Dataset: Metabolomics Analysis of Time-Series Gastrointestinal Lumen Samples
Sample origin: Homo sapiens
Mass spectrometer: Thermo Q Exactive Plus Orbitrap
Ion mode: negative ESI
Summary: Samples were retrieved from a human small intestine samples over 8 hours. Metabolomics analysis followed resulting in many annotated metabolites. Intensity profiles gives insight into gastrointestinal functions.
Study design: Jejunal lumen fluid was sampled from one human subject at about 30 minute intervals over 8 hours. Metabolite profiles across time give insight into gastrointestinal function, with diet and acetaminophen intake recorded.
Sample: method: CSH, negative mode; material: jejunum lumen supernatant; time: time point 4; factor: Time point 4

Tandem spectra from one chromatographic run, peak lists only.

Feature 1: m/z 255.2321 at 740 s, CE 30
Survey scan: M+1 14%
mz;Relative
255.2320;100
173.1169;1

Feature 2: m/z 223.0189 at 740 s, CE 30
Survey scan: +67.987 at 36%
mz;Relative
141.0154;100

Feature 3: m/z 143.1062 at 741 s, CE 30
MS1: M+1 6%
mz;Relative
143.1064;100
72.5695;5

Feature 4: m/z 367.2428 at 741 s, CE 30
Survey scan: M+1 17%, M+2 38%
mz;Relative
202.9865;100
81.0756;91
340.6791;87
99.9816;81
123.9374;77
103.0293;76

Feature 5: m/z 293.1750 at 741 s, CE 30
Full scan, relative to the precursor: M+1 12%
mz;Relative
236.1045;100
221.1538;89
193.1584;54
293.1762;42
220.1460;35
249.1854;18
192.1144;5
136.0877;5
71.0124;4
92.9262;3
94.9239;2

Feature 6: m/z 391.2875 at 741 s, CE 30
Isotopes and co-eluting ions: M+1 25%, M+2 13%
mz;Relative
331.2665;100
346.0288;46
82.9609;44

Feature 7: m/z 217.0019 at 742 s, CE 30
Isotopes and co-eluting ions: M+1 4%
mz;Relative
174.9912;100
217.0018;76
116.9382;12
156.9420;9
135.0437;3
196.9930;3
132.9799;3
154.9461;3
115.9191;3

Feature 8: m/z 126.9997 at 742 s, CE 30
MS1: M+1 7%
mz;Relative
114.8831;100
70.0977;96

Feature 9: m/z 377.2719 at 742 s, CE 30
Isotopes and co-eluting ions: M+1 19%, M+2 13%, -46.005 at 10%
mz;Relative
218.1488;100
74.6347;93
301.5779;93
91.0279;92
203.1804;91
79.1280;87

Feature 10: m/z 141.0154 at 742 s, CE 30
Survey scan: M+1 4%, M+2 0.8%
mz;Relative
86.7827;100
74.2072;96
73.9253;89

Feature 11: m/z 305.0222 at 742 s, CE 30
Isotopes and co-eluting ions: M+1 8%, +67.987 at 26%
mz;Relative
141.0154;100

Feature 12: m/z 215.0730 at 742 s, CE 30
mz;Relative
215.0726;100
154.9458;19
149.1153;11
147.0997;5
196.9928;3
93.0522;3
172.9560;3
143.9988;1
138.0379;1
159.0098;1
92.0488;1
142.9948;1
139.0417;1
149.1418;1
91.0588;1
